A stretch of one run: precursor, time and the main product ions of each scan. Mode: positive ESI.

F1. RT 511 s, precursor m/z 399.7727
163.0165 <28>, 184.0758 <27>, 224.1080 <32>, 269.1556 <27>, 287.3355 <30>
302.9249 <33>, 313.2120 <50>, 314.2036 <59>, 331.2113 <38>, 339.2249 <100>
356.4417 <27>, 359.3220 <31>, 379.9049 <29>, 399.7668 <32>

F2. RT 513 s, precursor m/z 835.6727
184.0743 <66>, 303.1847 <32>, 356.9191 <30>, 362.9370 <100>, 380.9530 <40>
577.5284 <32>, 598.7270 <32>, 643.2711 <30>, 653.5790 <39>, 707.5010 <42>
768.5859 <61>, 775.5825 <31>, 833.6688 <59>, 835.6751 <91>

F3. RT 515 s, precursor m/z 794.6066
184.0746 <100>, 339.2902 <16>, 605.5505 <14>, 607.5628 <20>, 666.4882 <12>
725.5651 <35>, 733.5232 <12>, 734.5922 <12>, 735.5312 <25>, 737.5541 <19>
738.5558 <15>, 792.5905 <23>, 792.6327 <14>, 794.6159 <52>

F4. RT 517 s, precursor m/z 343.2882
124.9994 <29>, 140.9623 <38>, 150.1245 <33>, 184.0781 <100>, 209.0788 <30>
218.9127 <38>, 244.1690 <42>, 264.2707 <39>, 264.2964 <36>, 267.2033 <15>
267.3009 <22>, 272.0300 <36>, 274.8569 <11>, 341.4051 <26>

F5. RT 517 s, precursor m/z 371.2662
149.1313 <54>, 180.9554 <56>, 198.9651 <45>, 220.9344 <45>, 240.0288 <59>
294.9146 <46>, 343.3273 <49>, 362.2588 <100>, 362.3274 <48>, 362.7670 <46>
362.8883 <60>, 369.2319 <45>, 369.2625 <50>, 369.4306 <48>

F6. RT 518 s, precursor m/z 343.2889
109.1029 <28>, 124.1220 <25>, 125.0061 <19>, 162.9530 <21>, 184.0245 <6>
184.0743 <100>, 185.0735 <15>, 230.9373 <12>, 263.0651 <18>, 264.2718 <59>
265.2719 <20>, 286.3008 <5>, 296.3108 <11>

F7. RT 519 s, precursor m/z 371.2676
146.9830 <47>, 176.0670 <52>, 209.0788 <46>, 212.1055 <47>, 216.7831 <61>
240.0298 <48>, 257.1369 <49>, 264.2708 <78>, 280.2714 <45>, 362.2583 <100>
362.3880 <55>, 362.7594 <45>, 369.4268 <50>, 371.2728 <46>

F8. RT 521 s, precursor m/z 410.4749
162.9458 <7>, 185.0816 <7>, 189.0667 <7>, 244.1379 <8>, 264.2700 <16>
280.1615 <9>, 313.2048 <9>, 320.2068 <8>, 321.2144 <9>, 339.2227 <11>
362.2567 <14>, 363.2675 <8>, 371.2613 <14>, 410.4744 <100>

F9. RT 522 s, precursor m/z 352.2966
104.1099 <7>, 125.0012 <10>, 184.0746 <100>, 185.0839 <12>, 208.2119 <5>
222.9068 <6>, 230.9313 <6>, 237.1055 <5>, 256.2650 <11>, 257.3092 <7>
264.2702 <58>, 265.2811 <9>, 267.2847 <6>, 326.3472 <6>

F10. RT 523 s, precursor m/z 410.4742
95.0869 <12>, 162.9407 <12>, 184.0750 <21>, 222.0255 <12>, 226.2673 <13>
240.0334 <20>, 253.1536 <12>, 256.1421 <12>, 264.2714 <12>, 339.2159 <26>
362.2583 <27>, 371.2749 <12>, 371.7881 <12>, 410.4748 <100>

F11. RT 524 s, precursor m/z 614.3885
115.0418 <22>, 138.0554 <70>, 158.9637 <21>, 168.0652 <100>, 204.0874 <58>
264.2711 <35>, 366.1437 <53>, 378.9203 <23>, 432.8095 <22>, 434.3262 <26>
490.4963 <21>, 502.5027 <50>, 520.5126 <48>, 521.5035 <30>

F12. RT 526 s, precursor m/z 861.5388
184.0757 <25>, 443.2601 <27>, 519.4966 <52>, 666.4846 <41>, 669.5085 <28>
680.7868 <26>, 725.5643 <100>, 726.5580 <63>, 727.5671 <31>, 762.8893 <24>
792.6014 <35>, 794.6099 <59>, 795.6167 <25>, 859.7012 <25>

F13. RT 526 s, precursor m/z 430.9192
90.9792 <54>, 146.9809 <49>, 156.8729 <43>, 158.9658 <100>, 164.0243 <46>
206.0509 <66>, 226.9506 <58>, 311.1934 <42>, 339.2242 <46>, 341.2433 <43>
345.2623 <46>, 357.2463 <44>, 420.2897 <46>, 424.8431 <46>

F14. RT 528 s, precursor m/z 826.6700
162.9530 <8>, 183.0915 <8>, 184.0743 <100>, 185.0805 <13>, 186.0766 <9>
216.9237 <8>, 438.9131 <11>, 503.2770 <8>, 505.3687 <8>, 596.8050 <9>
625.7853 <10>, 683.6354 <8>, 756.5463 <10>, 826.6810 <19>

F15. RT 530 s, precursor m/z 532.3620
211.0980 <54>, 267.1675 <70>, 276.9263 <60>, 313.2154 <59>, 329.2430 <58>
351.9210 <63>, 371.2661 <91>, 380.2689 <81>, 380.7899 <65>, 381.3065 <66>
392.7862 <72>, 397.2298 <100>, 468.8002 <60>, 532.3674 <68>

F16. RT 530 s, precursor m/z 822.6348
162.9632 <15>, 184.0747 <100>, 596.7661 <12>, 688.2066 <13>, 697.4841 <11>
754.5420 <20>, 756.5480 <14>, 757.5671 <14>, 763.5446 <17>, 763.5863 <12>
820.6208 <13>, 821.1117 <12>, 822.6332 <26>, 822.6414 <26>

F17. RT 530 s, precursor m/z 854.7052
184.0733 <100>, 329.2552 <9>, 493.2505 <10>, 501.4348 <8>, 535.8398 <10>
662.3134 <8>, 769.4834 <9>, 783.5927 <10>, 811.5191 <9>, 850.6611 <12>
851.6981 <14>, 852.6753 <10>, 852.7363 <14>, 854.6938 <13>

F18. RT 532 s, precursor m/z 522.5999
121.0635 <3>, 156.1359 <3>, 222.9090 <3>, 240.9145 <3>, 270.3208 <3>
303.2298 <3>, 321.2404 <4>, 360.9006 <3>, 372.2774 <3>, 463.3327 <4>
473.2101 <3>, 488.3389 <4>, 504.5011 <3>, 522.6013 <100>

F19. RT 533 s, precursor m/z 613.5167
135.0062 <24>, 137.0007 <16>, 309.3249 <19>, 329.2430 <100>, 330.2454 <39>
332.8943 <20>, 337.1893 <16>, 357.2312 <24>, 364.8624 <18>, 485.2783 <17>
504.4966 <16>, 520.5177 <20>, 557.4009 <17>, 610.6141 <20>

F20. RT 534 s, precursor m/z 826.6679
184.0749 <100>, 184.1055 <8>, 185.0787 <17>, 215.1744 <6>, 406.9574 <7>
421.9111 <7>, 439.2468 <6>, 532.3718 <6>, 555.7904 <6>, 696.4542 <6>
764.5649 <6>, 817.6480 <6>, 824.6599 <11>, 826.6803 <12>

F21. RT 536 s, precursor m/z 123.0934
92.0434 <25>, 103.0505 <21>, 105.0665 <7>, 106.0654 <100>, 107.0738 <33>
108.0681 <5>

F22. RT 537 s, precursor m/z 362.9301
140.9564 <17>, 158.9660 <100>, 175.1044 <15>, 193.0914 <19>, 226.8934 <17>
226.9536 <29>, 233.1170 <21>, 300.8825 <25>, 321.1691 <20>, 345.1625 <16>
360.3715 <23>, 360.7418 <17>, 361.2107 <18>, 361.3393 <15>

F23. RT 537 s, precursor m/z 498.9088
135.0463 <29>, 136.1123 <43>, 158.9361 <29>, 158.9682 <100>, 226.9509 <30>
355.8784 <30>, 374.9174 <27>, 389.2286 <28>, 390.8480 <28>, 457.3313 <28>
464.0636 <44>, 470.8104 <28>, 490.3773 <40>, 497.3831 <28>

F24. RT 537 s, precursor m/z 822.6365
184.0752 <100>, 185.0780 <36>, 372.8893 <15>, 465.2390 <21>, 697.4808 <13>
697.7521 <14>, 759.5015 <14>, 761.5550 <19>, 763.6976 <14>, 765.5602 <18>
782.5902 <12>, 783.7536 <12>, 819.6098 <17>, 822.6297 <43>

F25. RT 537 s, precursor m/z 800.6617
120.9694 <6>, 146.9785 <5>, 184.0746 <100>, 185.0826 <9>, 186.0821 <6>
195.0099 <5>, 208.0030 <5>, 226.9553 <5>, 361.3393 <6>, 385.2841 <6>
794.3867 <6>, 796.6291 <7>, 797.6066 <12>, 798.6417 <8>

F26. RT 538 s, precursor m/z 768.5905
146.9818 <7>, 164.0085 <8>, 184.0749 <100>, 226.9531 <10>, 362.9359 <6>
434.8905 <6>, 563.5468 <6>, 627.5405 <5>, 707.5024 <5>, 708.5060 <6>
709.5185 <25>, 711.5286 <8>, 766.5835 <13>, 768.5929 <12>

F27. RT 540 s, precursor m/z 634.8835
158.9671 <29>, 161.1087 <18>, 226.9511 <100>, 261.0644 <19>, 277.1714 <21>
362.8466 <16>, 362.9641 <18>, 387.2522 <16>, 441.3849 <17>, 452.8463 <17>
484.7874 <15>, 502.1971 <19>, 563.3700 <16>, 598.3959 <20>

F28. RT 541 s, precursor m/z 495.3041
158.9667 <39>, 162.0524 <18>, 172.1228 <24>, 220.9374 <17>, 273.1143 <16>
288.9247 <15>, 312.8844 <16>, 357.1418 <17>, 367.2041 <16>, 377.8092 <22>
413.2710 <15>, 478.5458 <16>, 479.5259 <15>, 495.3060 <100>

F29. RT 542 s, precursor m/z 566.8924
123.1197 <21>, 158.9628 <38>, 160.9698 <24>, 173.0772 <27>, 195.1044 <23>
226.9542 <100>, 311.3128 <22>, 342.8923 <28>, 344.8409 <24>, 363.3434 <29>
431.1632 <23>, 464.2265 <21>, 481.2489 <22>, 532.8632 <32>

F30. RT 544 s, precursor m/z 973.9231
351.1998 <7>, 351.2657 <7>, 352.1786 <6>, 354.9179 <5>, 448.9095 <6>
488.8712 <5>, 643.2957 <100>, 644.3018 <46>, 644.5588 <6>, 645.3038 <20>
659.2797 <5>, 835.7012 <7>, 835.7990 <6>, 836.6655 <6>

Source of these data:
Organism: Homo sapiens
Instrument: maXis
Study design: Longitudinal sputum samples from a single cystic fibrosis patient over about four years, covering four pulmonary exacerbation events. The study asks whether lipids and other metabolites track exacerbation, treatment and stable states in this individual.
Preparation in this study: Sputum extracted sequentially with ethyl acetate then methanol, dried, redissolved in methanol. Bruker maXis qTOF, water/acetonitrile gradient with 0.1% formic acid, positive mode data-dependent MS/MS.
Extract: ethyl acetate then methanol
Method: maXis qTOF, positive mode
Material: sputum
Clinical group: cystic fibrosis
Data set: 4y longitudinal
Keywords: cystic fibrosis, sputum
